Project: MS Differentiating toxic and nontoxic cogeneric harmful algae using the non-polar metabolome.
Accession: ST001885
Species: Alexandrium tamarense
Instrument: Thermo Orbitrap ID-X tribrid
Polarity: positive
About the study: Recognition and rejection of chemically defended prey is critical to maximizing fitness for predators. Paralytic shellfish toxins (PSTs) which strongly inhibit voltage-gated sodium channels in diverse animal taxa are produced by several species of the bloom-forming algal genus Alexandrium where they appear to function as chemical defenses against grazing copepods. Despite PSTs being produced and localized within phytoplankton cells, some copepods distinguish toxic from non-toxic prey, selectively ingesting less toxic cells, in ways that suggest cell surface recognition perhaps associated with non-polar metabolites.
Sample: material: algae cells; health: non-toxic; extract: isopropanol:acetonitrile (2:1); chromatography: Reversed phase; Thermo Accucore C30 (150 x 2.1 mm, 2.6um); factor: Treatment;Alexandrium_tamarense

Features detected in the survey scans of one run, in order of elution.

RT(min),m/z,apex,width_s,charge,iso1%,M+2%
8.24,904.776,1.7e6,4,1,56,19
8.24,900.802,1.4e6,4,1,83,-
8.24,972.802,6.9e5,4,1,64,-
8.25,1100.864,3.0e6,4,1,86,33
8.25,1191.936,6.8e5,10,-,-,-
8.25,1649.459,4.2e5,2,-,-,-
8.25,928.833,4.0e5,7,-,-,-
8.26,875.780,2.3e6,5,1,39,-
8.26,1756.462,1.4e6,4,1,111,95
8.26,1680.431,9.7e5,5,1,130,87
8.26,173.448,9.4e5,7,-,-,-
8.26,1706.447,6.7e5,3,1,155,84
8.26,829.727,6.5e5,4,1,52,-
8.26,867.684,6.4e5,7,1,54,-
8.26,1646.278,6.0e5,4,1,73,46
8.26,574.491,3.5e5,4,-,-,-
8.26,1701.491,2.6e6,3,1,127,77
8.26,1827.539,1.1e6,3,1,130,84
8.26,887.782,8.9e5,3,-,-,-
8.26,964.833,4.3e5,7,-,-,-
8.26,1699.475,3.7e5,4,-,-,-
8.27,902.817,2.2e6,5,1,59,14
8.27,551.503,1.0e6,4,1,46,-
8.27,1851.316,3.6e5,6,-,-,-
8.28,874.786,2.6e6,4,-,-,-
8.28,952.833,1.8e6,4,1,74,31
8.28,1806.478,1.1e6,5,1,101,107
8.28,173.449,1.0e6,3,-,-,-
8.28,1140.917,1.0e6,7,1,90,-
8.28,978.848,9.7e5,5,1,77,-
8.28,888.802,9.0e5,6,1,73,-
8.28,939.821,8.4e5,6,-,-,-
8.28,808.739,8.3e5,9,-,-,-
8.28,1216.948,7.3e5,3,1,62,-
8.28,573.488,6.0e5,5,-,-,-
8.28,937.796,5.5e5,4,-,-,-
8.28,879.745,4.4e5,4,-,-,-
8.28,944.719,3.6e5,7,-,-,-
8.29,1730.446,2.5e6,6,1,104,72
8.29,951.820,1.2e6,7,-,-,-
8.29,577.519,5.5e5,4,-,-,-
8.29,1166.932,5.0e5,9,1,96,-
8.29,911.790,4.3e5,4,-,-,-
8.29,854.720,4.2e5,7,-,-,-
8.29,1683.440,3.9e5,4,-,-,-
8.30,925.805,2.3e6,3,1,50,11
8.30,870.755,2.1e6,5,1,58,-
8.30,1190.932,8.1e5,13,-,-,-
8.30,918.703,6.7e5,6,1,86,-
8.30,938.817,6.6e5,6,-,-,-
8.30,856.775,4.3e5,6,-,-,-
8.30,943.715,3.5e5,7,-,-,-
8.31,1152.895,1.9e6,4,1,81,34
8.31,1780.462,1.4e6,5,1,127,95
8.31,969.713,6.2e5,4,1,56,-
8.31,338.342,5.4e5,13,-,-,-
8.31,1051.852,4.5e5,4,-,-,-
8.31,1734.519,4.2e5,2,1,133,-
8.31,1001.836,3.3e5,3,-,-,-
8.32,782.723,5.3e5,4,-,-,-
8.32,910.786,4.7e5,7,-,-,-
8.32,809.743,4.4e5,10,-,-,-
8.32,1598.114,3.6e5,2,-,-,-
8.32,623.503,3.5e5,6,-,-,-
8.34,917.700,7.9e5,7,-,-,-
8.34,1897.514,5.6e5,4,1,63,56
8.35,1192.948,1.2e6,7,1,76,39
8.35,834.755,1.2e6,4,1,50,18
8.35,1868.504,9.6e5,4,-,-,-
8.35,1044.896,4.9e5,3,1,57,-
8.35,1242.963,3.5e5,8,1,78,41
8.35,1293.006,3.2e5,3,-,-,-
8.36,1869.505,1.8e6,4,1,117,-
8.36,1032.896,8.7e5,4,1,75,25
8.36,998.817,8.6e5,4,1,55,-
8.37,1018.880,1.1e6,4,1,69,29
8.37,979.773,6.7e5,4,1,80,26
8.37,1197.903,3.8e5,6,1,76,31
8.37,1168.948,3.3e5,5,1,97,26
8.37,953.757,1.9e6,4,1,68,26
8.37,1142.932,7.2e5,6,1,74,-
8.40,413.266,1.4e6,7,1,31,-
8.40,301.141,5.3e5,7,1,26,-
8.41,929.757,9.5e5,3,1,63,26
8.41,1005.788,7.9e5,3,1,68,30
8.41,994.880,7.5e5,3,1,53,22
8.41,982.880,5.8e5,3,1,67,30
8.41,1095.856,5.6e5,11,1,63,-
8.41,1008.896,4.1e5,3,1,100,45
8.41,1126.880,3.6e5,4,1,93,32
8.41,1070.911,3.5e5,4,1,94,30
8.42,903.742,1.1e6,3,1,57,21
8.42,877.726,1.0e6,3,1,59,-
8.42,942.849,7.3e5,4,1,66,-
8.42,968.864,7.1e5,3,1,75,30
8.42,957.868,4.2e5,4,-,-,-
8.46,860.770,6.4e5,11,1,63,-
8.46,876.802,6.2e5,4,-,-,-
8.46,875.781,4.6e5,4,-,-,-
8.46,1809.537,3.5e5,4,1,104,85
8.46,924.838,3.2e5,4,-,-,-
8.47,895.697,6.4e5,6,1,69,22
8.47,1649.408,3.3e5,2,1,37,-
8.48,854.760,3.1e6,4,1,68,19
8.48,974.817,2.0e6,5,1,82,23
8.48,843.684,7.3e5,6,1,51,20
8.48,549.488,5.8e5,4,1,51,-
8.48,1612.129,5.4e5,4,1,99,66
8.48,1217.987,5.0e5,6,1,58,-
8.48,1213.032,4.2e5,4,1,66,65
8.48,577.519,3.9e5,5,1,54,-
8.48,173.448,3.9e5,7,-,-,-
8.48,859.715,3.6e5,5,1,51,-
8.48,1031.673,3.2e5,3,1,38,-
8.49,1606.416,2.1e6,3,1,93,59
8.49,1090.901,1.8e6,9,1,79,-
8.49,878.817,1.6e6,3,1,58,-
8.49,523.472,1.0e6,4,1,44,-
8.49,1024.833,9.4e5,4,1,66,28
8.49,910.786,7.1e5,3,1,49,37
8.49,1575.444,4.5e5,3,1,130,82
8.49,1281.961,4.1e5,4,1,69,-
8.49,836.770,3.9e5,3,-,-,-
8.49,1140.917,1.4e6,9,1,70,-
8.49,864.802,1.1e6,4,1,47,-
8.49,173.449,5.2e5,7,-,-,-
8.49,1218.964,3.9e5,7,-,-,-
8.49,1145.872,3.6e5,3,-,-,-
8.50,916.797,1.3e6,4,1,56,15
8.50,1942.522,1.0e6,4,1,157,-
8.50,1971.533,7.0e5,4,1,69,65
8.51,1653.491,1.8e6,6,1,128,68
8.51,904.832,4.7e5,2,-,-,-
8.51,1280.958,3.9e5,4,-,-,-
8.52,1658.447,1.3e6,3,1,110,57
8.52,906.791,7.2e5,4,1,82,-
8.52,882.791,5.8e5,3,1,69,-
8.52,1114.901,5.6e5,8,1,78,-
8.52,900.801,4.8e5,4,1,76,56
8.53,958.880,3.0e6,4,1,52,18
8.53,1094.924,5.0e5,7,-,-,-
8.54,972.802,2.2e6,4,1,62,17
8.54,1679.507,2.1e6,4,1,106,69
8.54,880.745,2.0e6,6,1,34,-
8.54,1092.917,1.6e6,8,-,-,-
8.54,902.817,1.0e6,5,1,68,-
8.54,1068.916,4.2e5,6,1,86,59
8.54,891.821,3.8e5,6,-,-,-
8.54,575.503,3.5e5,4,1,46,-
8.55,1684.462,1.2e6,5,1,132,75
8.55,1705.523,8.7e5,4,1,139,98
8.55,1116.916,8.3e5,11,1,88,-
8.55,1710.478,6.9e5,4,1,137,71
8.56,869.700,7.6e5,6,-,-,-
8.56,904.833,7.3e5,4,1,76,-
8.56,921.713,4.7e5,4,1,60,17
8.56,1244.003,3.6e5,5,1,75,29
8.57,877.805,1.6e6,4,-,-,-
8.57,876.802,1.5e6,4,-,-,-
8.57,890.817,4.8e5,5,-,-,-
8.58,1142.932,1.6e6,7,1,72,-
8.58,1093.920,1.1e6,8,-,-,-
8.58,1097.872,5.2e5,8,1,73,-
8.58,1244.979,4.2e5,5,1,89,50
8.58,1170.963,3.9e5,5,1,95,40
8.59,728.659,1.1e6,4,1,40,-
8.59,1626.145,7.0e5,4,1,113,71
8.59,870.703,3.7e5,6,-,-,-
8.59,1162.995,3.5e5,7,1,65,33
8.59,1220.979,3.3e5,4,1,91,55
8.60,1144.940,3.5e5,8,-,-,-
8.61,1154.911,1.4e6,4,1,83,28
8.61,1147.887,5.4e5,7,1,65,24
8.61,1198.974,4.8e5,4,1,74,36
8.62,1133.851,1.4e6,4,1,76,35
8.62,830.760,4.8e5,4,1,50,18
8.62,862.786,3.9e5,17,-,-,-
8.63,1212.989,3.3e5,4,1,117,49
8.64,900.802,9.1e5,6,-,-,-
8.66,1078.895,5.8e5,4,1,93,40
8.67,902.817,1.2e6,5,1,64,21
8.67,884.806,1.1e6,4,1,58,20
8.67,955.772,7.9e5,5,1,69,20
8.67,1020.895,4.8e5,5,1,71,21
8.67,901.799,4.8e5,7,1,70,-
8.68,836.770,1.2e6,6,1,62,17
8.68,1781.553,5.5e5,4,1,128,91
8.68,895.715,4.7e5,6,1,47,22
8.68,1786.509,3.6e5,3,1,145,101
8.69,974.817,1.5e6,4,1,78,24
8.69,1831.569,3.8e5,3,1,100,94
8.70,898.786,7.1e5,4,1,65,-
8.70,945.731,6.9e5,4,1,65,30
8.70,810.755,6.4e5,5,1,51,22
8.72,754.729,3.7e5,4,1,40,25
8.72,1034.854,3.2e5,4,1,77,34
8.74,1007.804,9.8e5,4,1,65,32
8.74,1072.927,5.6e5,4,1,72,25
8.74,1086.943,5.1e5,4,1,58,25
8.74,1196.978,3.8e5,7,1,79,-
8.74,1005.858,3.2e5,4,1,27,-
8.75,981.788,2.3e6,4,1,65,23
8.76,1046.911,1.4e6,5,1,79,30
8.77,1144.948,1.1e6,11,1,79,28
8.77,1060.927,1.1e6,5,1,73,30
8.78,1118.932,1.7e6,10,1,80,-
8.78,1070.932,6.3e5,4,1,70,24
8.78,1189.010,4.2e5,8,1,73,-
8.78,393.298,3.6e5,17,-,-,-
8.79,1194.963,7.3e5,11,1,81,-
8.80,369.352,1.2e6,4,1,38,-
8.80,1416.159,1.1e6,4,1,117,54
8.80,719.574,9.4e5,4,1,56,15
8.80,1094.932,9.0e5,10,1,68,-
8.80,1173.903,5.3e5,11,-,-,-
8.80,1123.888,5.1e5,11,1,74,-
8.80,1149.903,3.2e5,10,-,-,-
8.80,430.914,3.2e5,11,-,-,-
8.81,1239.026,3.3e5,6,1,91,-
8.82,413.266,1.8e6,17,-,-,-
8.83,926.817,6.8e5,4,1,66,24
8.84,900.802,1.3e6,5,1,68,16
8.84,1552.326,3.3e5,2,1,94,93
8.86,961.899,1.4e6,5,1,33,8
8.86,904.833,7.5e5,4,1,52,-
8.87,946.880,2.5e6,6,1,73,26
8.87,879.811,6.0e5,6,-,-,-
8.87,908.807,5.5e5,4,1,59,-
8.88,1168.948,2.7e6,10,1,69,-
8.88,1709.554,1.4e6,4,1,119,91
8.88,906.849,1.1e6,5,1,81,-
8.88,832.776,9.2e5,5,1,79,14
8.88,1714.509,7.9e5,3,1,118,61
8.88,923.729,6.4e5,5,1,66,-
8.88,902.817,6.0e5,10,1,43,39
8.88,1715.544,3.6e5,3,-,-,-
8.89,577.519,9.3e5,4,1,33,-
8.89,892.833,9.3e5,5,1,55,-
8.89,887.746,8.1e5,6,1,68,30
8.89,871.715,7.9e5,7,1,58,18
8.89,1716.547,6.7e5,3,1,48,41
8.89,551.503,6.1e5,4,1,48,-
8.89,952.869,6.0e5,5,1,76,28
8.89,1174.907,5.3e5,10,-,-,-
8.89,173.448,4.5e5,4,-,-,-
8.89,966.885,4.3e5,6,1,75,-
8.89,1241.063,4.0e5,4,1,76,42
8.89,778.765,3.6e5,6,1,79,-
8.90,1657.523,9.8e5,3,1,119,58
8.90,1662.478,5.1e5,4,1,77,51
8.92,1120.948,2.0e6,8,1,79,36
8.92,894.848,1.8e6,5,1,61,25
8.92,829.726,1.7e6,4,1,45,18
8.92,908.864,1.3e6,5,1,62,23
8.92,1096.948,9.5e5,4,1,80,29
8.92,936.838,8.1e5,4,1,64,23
8.92,1502.310,5.9e5,4,1,116,59
8.92,1151.919,4.0e5,5,-,-,-
8.93,1146.963,1.1e6,5,1,89,31
8.93,1101.903,4.2e5,4,1,71,30
8.93,886.822,4.0e5,4,1,75,-
8.93,1497.355,3.7e5,3,1,132,-
8.94,1311.172,1.7e6,3,1,93,45
8.94,1176.922,6.3e5,8,1,37,-
8.94,369.352,4.6e5,4,1,33,-
8.94,1026.849,3.7e5,4,1,74,27
8.95,1171.967,1.9e6,8,1,38,12
8.95,664.603,1.3e6,4,1,47,16
8.95,1125.903,7.9e5,7,1,67,-
8.95,1316.127,5.8e5,3,1,100,49
8.95,1191.026,3.7e5,8,1,94,38
8.96,1249.011,4.7e5,4,1,97,46
8.97,881.757,2.8e6,5,1,58,19
8.97,1170.963,2.1e6,8,-,-,-
8.97,960.895,1.7e6,5,-,-,-
8.97,1198.994,5.8e5,5,1,95,42
8.98,1175.919,7.4e5,8,-,-,-
8.99,1241.042,3.8e5,8,1,84,-
9.02,1156.927,8.6e5,4,1,83,36
9.02,742.650,3.5e5,5,1,68,16
9.04,414.270,6.2e5,29,-,-,-
9.05,226.951,4.2e5,25,-,-,-
9.05,393.298,4.1e5,29,-,-,-
9.07,1095.936,5.1e5,11,-,-,-
9.08,1028.864,4.6e5,4,1,67,28
9.08,983.804,4.0e5,4,1,68,21
9.09,978.848,2.0e6,4,1,58,18
9.09,907.773,1.9e6,4,1,59,21
9.09,864.802,3.8e5,6,1,48,28
9.10,957.788,2.8e6,4,1,62,22
9.10,1022.911,1.6e6,4,1,62,22
9.10,972.895,1.5e6,4,1,69,26
9.10,986.911,1.1e6,4,1,69,25
9.10,1036.927,1.0e6,4,1,79,32
9.10,1072.948,4.8e5,8,1,82,32
9.11,1196.979,6.5e5,13,1,90,-
9.13,1046.932,5.1e5,4,1,74,19
9.14,852.838,4.0e5,4,1,60,22
9.15,782.760,1.5e6,4,1,50,13
9.15,1172.979,1.2e6,9,1,83,33
9.15,787.715,6.5e5,5,1,46,16
9.15,1177.934,4.3e5,8,1,84,-
9.15,926.817,3.4e5,4,1,55,-
9.16,1096.948,6.0e5,9,1,76,-
9.17,1148.979,2.3e6,4,1,84,34
9.17,1098.963,1.5e6,4,1,83,29
9.17,1004.864,1.2e6,4,1,71,29
9.17,1103.919,7.8e5,4,1,76,26
9.17,1169.042,4.6e5,6,1,88,41
9.18,1153.935,1.1e6,4,1,77,29
9.18,1219.057,5.5e5,5,1,83,39
9.18,1233.073,4.1e5,5,1,81,45
9.18,1183.057,3.5e5,5,1,79,38
9.20,834.791,5.4e5,5,1,50,-
9.20,1128.922,3.5e5,12,1,47,-
9.21,413.266,2.3e6,30,-,-,-
9.21,1054.880,4.3e5,4,1,74,30
9.23,1500.253,5.1e5,3,1,101,67
9.23,1124.970,3.5e5,11,-,-,-
9.24,1495.297,1.1e6,3,1,111,63
9.24,761.621,4.4e5,5,1,64,17
9.26,1222.995,9.3e5,11,1,88,40
9.26,1201.010,3.6e5,8,-,-,-
9.28,1405.251,3.9e5,3,1,112,66
9.29,928.833,1.2e6,4,1,65,23
9.29,1202.014,3.3e5,6,1,41,-
9.30,1174.995,9.2e5,11,1,98,-
9.30,1124.978,7.5e5,5,-,-,-
9.30,910.822,7.2e5,4,1,69,24
9.30,906.849,5.2e5,3,1,69,23
9.30,1315.203,3.9e5,3,1,101,55
9.30,666.619,3.8e5,4,1,42,-
9.31,1030.880,2.2e6,4,1,68,27
9.31,922.880,8.1e5,4,1,60,19
9.31,1080.895,7.5e5,4,1,86,36
9.31,857.757,6.4e5,4,1,56,24
9.31,369.352,3.2e5,4,1,25,-
9.32,936.896,6.1e5,4,1,57,25
9.32,1073.951,4.0e5,4,-,-,-
9.33,1006.895,1.9e6,4,1,73,30
9.33,1053.903,7.2e5,4,1,66,36
9.33,1119.026,5.7e5,4,1,71,37
9.33,1355.234,3.3e5,3,1,112,57
9.34,794.681,2.2e6,4,1,62,17
9.34,1048.948,2.1e6,4,1,74,32
9.34,909.788,7.1e5,4,1,55,16
9.34,974.911,6.7e5,3,1,66,22
9.34,706.650,6.2e5,4,1,50,18
9.34,1133.042,4.4e5,4,1,73,26
9.35,1395.266,6.2e5,3,1,106,58
9.35,988.927,5.1e5,4,1,77,32
9.36,1122.964,2.0e6,8,1,76,-
9.36,1127.919,4.3e5,20,-,-,-
9.37,1184.958,5.1e5,3,1,76,25
9.37,1193.042,3.8e5,7,1,78,-
9.39,1100.979,2.4e6,5,1,72,26
9.39,1105.935,5.3e5,4,1,89,-
9.39,1185.073,3.6e5,4,1,82,-
9.40,1150.995,1.6e6,8,1,83,31
9.40,1171.058,4.5e5,5,1,92,34
9.41,764.574,5.1e5,164,-,-,-
9.41,1129.934,3.9e5,4,1,88,-
9.41,1145.041,3.3e5,3,1,67,-
9.41,1077.904,3.2e5,4,1,74,-
9.41,1079.919,3.2e5,4,1,81,-
9.42,1124.979,1.8e6,4,1,86,-
9.42,1072.948,1.6e6,3,1,88,-
9.42,1131.950,7.2e5,3,1,67,32
9.42,1211.089,4.0e5,4,1,69,49
9.42,1143.026,3.8e5,3,1,74,-
9.43,1126.995,2.9e6,4,1,87,34
9.43,1000.927,1.0e6,4,1,69,21
9.43,1181.966,1.0e6,3,1,85,35
9.43,836.807,8.3e5,4,1,59,17
9.43,935.804,8.0e5,4,1,62,22
9.43,1014.943,7.8e5,4,1,67,26
9.43,1247.089,6.5e5,4,1,80,42
9.43,1006.880,6.0e5,4,1,64,18
9.43,1203.026,5.8e5,3,1,108,32
9.43,1050.943,5.6e5,4,1,73,28
9.43,1261.105,5.3e5,4,1,97,48
9.43,1197.073,4.7e5,4,1,91,33
9.43,1064.958,4.7e5,3,1,78,33
9.44,954.849,6.7e5,4,1,80,25
9.44,985.820,6.3e5,4,1,65,23
9.44,864.838,4.3e5,3,1,62,-
9.44,1032.896,1.6e6,3,1,72,32
9.44,880.870,7.8e5,3,1,53,18
9.44,894.885,7.3e5,3,1,44,15
9.44,815.747,6.3e5,3,1,55,14
9.45,1253.042,3.6e5,5,1,99,48
9.46,1303.058,4.8e5,5,1,93,44
9.49,956.864,1.6e6,4,1,60,25
9.49,750.559,5.8e5,179,-,-,-
9.49,1050.964,4.2e5,3,1,62,23
9.50,1102.995,2.7e6,4,1,76,31
9.50,976.927,1.5e6,4,1,63,25
9.50,911.804,1.2e6,3,1,57,18
9.50,990.943,1.2e6,4,1,64,26
9.50,1081.935,7.5e5,4,1,90,38
